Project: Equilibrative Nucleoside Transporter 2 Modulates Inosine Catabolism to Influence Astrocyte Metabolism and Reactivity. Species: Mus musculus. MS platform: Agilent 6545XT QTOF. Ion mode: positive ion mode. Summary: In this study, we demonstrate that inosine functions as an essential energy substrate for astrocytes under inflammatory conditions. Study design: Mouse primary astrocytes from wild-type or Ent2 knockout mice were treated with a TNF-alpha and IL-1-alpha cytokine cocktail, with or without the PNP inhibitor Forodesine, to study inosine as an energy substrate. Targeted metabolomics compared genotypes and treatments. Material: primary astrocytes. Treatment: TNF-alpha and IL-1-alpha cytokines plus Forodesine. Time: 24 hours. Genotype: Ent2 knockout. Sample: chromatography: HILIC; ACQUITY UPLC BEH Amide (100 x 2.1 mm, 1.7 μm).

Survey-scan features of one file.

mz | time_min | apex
95.049 | 1.26 | 3.1e2
162.127 | 1.27 | 1.6e3
216.123 | 1.27 | 1.5e3
101.071 | 1.27 | 1.5e3
198.149 | 1.27 | 1.4e3
120.081 | 1.27 | 1.3e3
95.086 | 1.27 | 1.1e3
134.097 | 1.27 | 1.1e3
180.175 | 1.27 | 1.1e3
139.972 | 1.27 | 1.1e3
128.107 | 1.27 | 1.0e3
170.117 | 1.27 | 9.7e2
110.060 | 1.27 | 9.2e2
113.060 | 1.27 | 9.1e2
169.086 | 1.27 | 8.0e2
55.054 | 1.27 | 7.6e2
153.091 | 1.27 | 7.4e2
107.085 | 1.27 | 6.7e2
198.112 | 1.27 | 6.5e2
102.038 | 1.27 | 6.4e2
161.107 | 1.27 | 6.0e2
176.876 | 1.27 | 6.0e2
165.090 | 1.27 | 5.0e2
329.157 | 1.27 | 4.9e2
180.102 | 1.27 | 4.9e2
90.037 | 1.27 | 4.7e2
166.061 | 1.27 | 4.4e2
180.138 | 1.27 | 4.3e2
269.137 | 1.27 | 3.5e2
178.873 | 1.27 | 3.1e2
114.092 | 1.28 | 8.3e2
131.082 | 1.28 | 7.2e2
140.107 | 1.28 | 6.9e2
94.065 | 1.28 | 6.2e2
109.076 | 1.28 | 5.9e2
236.165 | 1.28 | 5.8e2
265.135 | 1.28 | 5.1e2
134.118 | 1.28 | 4.5e2
190.124 | 1.28 | 4.3e2
238.181 | 1.28 | 4.3e2
226.144 | 1.28 | 4.2e2
164.107 | 1.28 | 4.2e2
168.102 | 1.28 | 3.8e2
267.158 | 1.28 | 3.4e2
57.034 | 1.28 | 3.4e2
153.138 | 1.29 | 1.5e3
297.101 | 1.29 | 1.5e3
96.068 | 1.29 | 1.3e3
283.950 | 1.29 | 1.2e3
281.160 | 1.29 | 1.1e3
289.013 | 1.29 | 1.1e3
147.988 | 1.29 | 1.1e3
506.298 | 1.29 | 1.0e3
295.155 | 1.29 | 9.7e2
96.045 | 1.29 | 9.0e2
95.060 | 1.29 | 8.6e2
533.340 | 1.29 | 7.7e2
226.929 | 1.29 | 7.6e2
112.076 | 1.29 | 6.9e2
459.118 | 1.29 | 6.9e2
169.134 | 1.29 | 6.6e2
249.135 | 1.29 | 6.3e2
306.241 | 1.29 | 6.3e2
197.075 | 1.29 | 5.6e2
110.097 | 1.29 | 4.2e2
291.144 | 1.29 | 4.0e2
214.144 | 1.29 | 3.7e2
166.086 | 1.29 | 3.5e2
465.285 | 1.30 | 1.6e3
399.246 | 1.30 | 1.6e3
423.274 | 1.30 | 1.5e3
159.082 | 1.30 | 1.4e3
321.130 | 1.30 | 1.4e3
418.246 | 1.30 | 1.3e3
401.261 | 1.30 | 1.3e3
487.298 | 1.30 | 1.3e3
85.040 | 1.30 | 1.2e3
445.288 | 1.30 | 1.2e3
467.300 | 1.30 | 1.1e3
390.732 | 1.30 | 1.1e3
87.045 | 1.30 | 1.1e3
509.313 | 1.30 | 1.1e3
93.011 | 1.30 | 1.0e3
74.060 | 1.30 | 9.4e2
489.313 | 1.30 | 8.4e2
209.164 | 1.30 | 8.4e2
511.326 | 1.30 | 7.7e2
203.109 | 1.30 | 7.5e2
340.259 | 1.30 | 7.1e2
78.034 | 1.30 | 6.5e2
92.027 | 1.30 | 6.3e2
310.221 | 1.30 | 6.3e2
463.130 | 1.30 | 4.1e2
135.081 | 1.30 | 4.0e2
124.086 | 1.30 | 1.3e3
59.990 | 1.30 | 1.2e3
79.013 | 1.30 | 1.2e3
475.325 | 1.30 | 1.1e3
148.133 | 1.30 | 1.0e3
54.034 | 1.30 | 9.6e2
